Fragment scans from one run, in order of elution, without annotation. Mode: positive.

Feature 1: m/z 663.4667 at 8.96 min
123.039	69
137.054	76
177.111	46
184.068	55
193.085	57
237.110	53
265.139	51
293.166	57
311.147	58
323.140	45
663.466	999

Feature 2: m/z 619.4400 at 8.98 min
123.036	55
123.076	30
165.083	23
251.126	25
295.122	39
307.146	23
309.159	24
319.110	29
475.986	25
540.001	53
619.440	999

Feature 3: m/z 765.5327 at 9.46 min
123.037	61
197.079	71
237.115	67
255.126	64
365.163	53
365.201	69
379.179	61
407.195	55
765.532	999

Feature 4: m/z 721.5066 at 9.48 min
123.039	73
137.056	50
179.103	44
181.082	63
184.074	62
195.098	68
209.077	44
249.104	54
251.126	47
255.113	75
267.121	48
321.161	45
385.187	63
419.316	54
721.510	999

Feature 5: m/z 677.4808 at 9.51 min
123.037	118
123.076	49
137.058	92
184.073	46
221.118	46
251.090	49
251.124	47
271.120	57
295.151	51
313.165	50
322.169	48
335.225	76
337.133	51
342.167	64
349.210	51
359.254	45
377.267	55
675.405	48
677.482	999

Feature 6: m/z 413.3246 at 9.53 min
123.039	78
137.058	40
179.066	52
181.080	42
209.079	121
223.093	47
411.249	41
413.325	999

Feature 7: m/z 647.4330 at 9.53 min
123.041	50
137.053	37
181.084	53
183.055	33
193.082	33
197.081	37
255.120	36
295.117	35
343.194	999
344.199	225
361.206	183
362.208	37

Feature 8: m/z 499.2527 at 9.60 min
121.060	544
123.039	999
123.112	430
137.054	564
163.068	465
181.083	890
183.060	455
197.076	287
237.106	509
251.126	366
255.115	574
267.115	361
271.115	331
291.122	311
293.136	504
367.174	346
497.237	371

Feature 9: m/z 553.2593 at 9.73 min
123.038	156
123.077	56
137.053	87
181.084	89
193.082	69
237.109	85
249.115	77
251.122	80
253.138	58
255.122	52
293.172	70
295.156	61
351.175	60
367.192	49
419.183	55
553.258	999

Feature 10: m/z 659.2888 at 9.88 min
109.063	26
123.039	55
179.100	26
181.081	76
183.064	32
193.076	38
195.100	34
196.070	26
197.083	30
209.076	29
223.095	25
239.125	27
251.128	27
255.122	31
325.159	29
341.163	31
345.205	25
397.189	31
582.246	37
583.248	49
659.288	999

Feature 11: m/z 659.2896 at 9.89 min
123.038	42
137.056	34
181.082	23
191.061	14
237.110	20
253.145	12
255.120	18
313.162	19
338.170	13
341.157	18
399.158	12
527.185	12
582.241	15
583.235	17
659.289	999

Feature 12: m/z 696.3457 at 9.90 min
123.040	47
133.099	32
137.055	34
181.081	30
209.077	30
223.095	44
295.151	45
321.173	34
337.026	100
337.166	34
383.170	30
391.248	34
393.086	132
525.182	155
526.181	42
581.243	584
582.252	150
637.305	234
638.305	85
659.288	999
660.287	227
661.289	30
692.497	90
693.500	45

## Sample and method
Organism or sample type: Homo sapiens
Instrument: maXis
Preparation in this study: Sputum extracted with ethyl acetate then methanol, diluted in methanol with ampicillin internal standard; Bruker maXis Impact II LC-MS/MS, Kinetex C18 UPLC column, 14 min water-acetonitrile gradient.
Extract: ethyl acetate and methanol
Material: sputum
Clinical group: cystic fibrosis
Method: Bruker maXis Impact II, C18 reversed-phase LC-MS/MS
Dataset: Longitudinal CF Sputum Samples
Keywords: Cystic Fibrosis
MassIVE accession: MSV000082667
